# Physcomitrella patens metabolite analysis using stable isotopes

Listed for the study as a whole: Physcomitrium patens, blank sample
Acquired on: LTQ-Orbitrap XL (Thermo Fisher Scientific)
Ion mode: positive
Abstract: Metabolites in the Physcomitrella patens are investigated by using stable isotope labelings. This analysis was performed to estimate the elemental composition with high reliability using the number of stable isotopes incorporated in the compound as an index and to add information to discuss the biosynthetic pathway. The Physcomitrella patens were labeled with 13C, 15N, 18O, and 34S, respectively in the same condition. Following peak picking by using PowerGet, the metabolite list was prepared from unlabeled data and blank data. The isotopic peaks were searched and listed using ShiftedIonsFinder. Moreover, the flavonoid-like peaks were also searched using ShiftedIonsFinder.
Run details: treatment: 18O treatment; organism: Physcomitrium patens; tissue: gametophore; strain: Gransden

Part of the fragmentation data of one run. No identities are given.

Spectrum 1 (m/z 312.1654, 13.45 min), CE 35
    mz 252.206 intens 100
    mz 196.157 intens 54
    mz 284.141 intens 36
    mz 253.216 intens 36
    mz 267.002 intens 17
    mz 276.945 intens 17
    mz 114.123 intens 16
    mz 296.987 intens 16
    mz 197.181 intens 15
    mz 296.110 intens 12

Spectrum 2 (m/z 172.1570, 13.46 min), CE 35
    mz 55.013 intens 100
    mz 89.077 intens 89
    mz 130.955 intens 88
    mz 72.101 intens 77
    mz 159.127 intens 68
    mz 126.165 intens 52
    mz 155.170 intens 33
    mz 154.146 intens 17
    mz 165.034 intens 11
    mz 148.955 intens 9

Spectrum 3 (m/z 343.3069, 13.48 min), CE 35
    mz 284.218 intens 100
    mz 227.232 intens 64
    mz 255.194 intens 39
    mz 285.238 intens 18
    mz 325.138 intens 10
    mz 100.137 intens 10
    mz 267.273 intens 9
    mz 256.270 intens 8
    mz 196.155 intens 7
    mz 213.251 intens 5

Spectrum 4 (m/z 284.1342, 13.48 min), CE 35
    mz 266.878 intens 100
    mz 266.104 intens 21
    mz 105.078 intens 15
    mz 239.272 intens 6
    mz 268.086 intens 5
    mz 180.127 intens 4
    mz 242.893 intens 4
    mz 162.902 intens 3
    mz 87.061 intens 3
    mz 252.153 intens 3

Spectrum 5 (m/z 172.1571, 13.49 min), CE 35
    mz 55.079 intens 100
    mz 131.033 intens 88
    mz 89.103 intens 69
    mz 159.189 intens 50
    mz 90.058 intens 47
    mz 126.078 intens 43
    mz 155.144 intens 28
    mz 154.083 intens 22
    mz 60.050 intens 16
    mz 127.986 intens 13

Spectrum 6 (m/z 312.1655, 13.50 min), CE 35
    mz 284.059 intens 100
    mz 252.265 intens 68
    mz 267.027 intens 58
    mz 196.112 intens 44
    mz 294.950 intens 42
    mz 293.927 intens 40
    mz 276.976 intens 36
    mz 270.998 intens 32
    mz 297.105 intens 29
    mz 114.143 intens 28

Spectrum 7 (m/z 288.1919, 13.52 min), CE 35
    mz 114.115 intens 100
    mz 271.094 intens 10
    mz 246.914 intens 4
    mz 270.055 intens 3
    mz 243.073 intens 2
    mz 269.110 intens 1
    mz 273.156 intens 1
    mz 245.991 intens 1

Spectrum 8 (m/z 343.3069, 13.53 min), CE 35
    mz 284.208 intens 100
    mz 227.224 intens 45
    mz 255.137 intens 36
    mz 267.322 intens 7
    mz 196.126 intens 5
    mz 325.007 intens 5
    mz 213.222 intens 5
    mz 212.205 intens 5
    mz 228.179 intens 4
    mz 211.169 intens 4

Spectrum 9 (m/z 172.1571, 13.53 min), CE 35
    mz 131.098 intens 100
    mz 88.981 intens 86
    mz 72.052 intens 86
    mz 90.038 intens 57
    mz 126.161 intens 51
    mz 148.161 intens 16
    mz 144.168 intens 15
    mz 116.031 intens 13
    mz 59.069 intens 11
    mz 73.100 intens 10

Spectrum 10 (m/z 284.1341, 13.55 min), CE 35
    mz 266.817 intens 100
    mz 265.989 intens 44
    mz 268.069 intens 23
    mz 105.007 intens 21
    mz 239.195 intens 18
    mz 242.841 intens 13
    mz 225.202 intens 5
    mz 238.139 intens 5
    mz 252.172 intens 4
    mz 222.944 intens 4

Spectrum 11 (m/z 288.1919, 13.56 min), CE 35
    mz 114.145 intens 100
    mz 115.096 intens 8
    mz 271.107 intens 6
    mz 246.927 intens 4
    mz 270.252 intens 2
    mz 269.201 intens 2
    mz 242.979 intens 1
    mz 272.099 intens 1

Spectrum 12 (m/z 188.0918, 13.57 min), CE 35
    mz 170.086 intens 100
    mz 155.371 intens 4
    mz 178.326 intens 1
    mz 160.211 intens 1
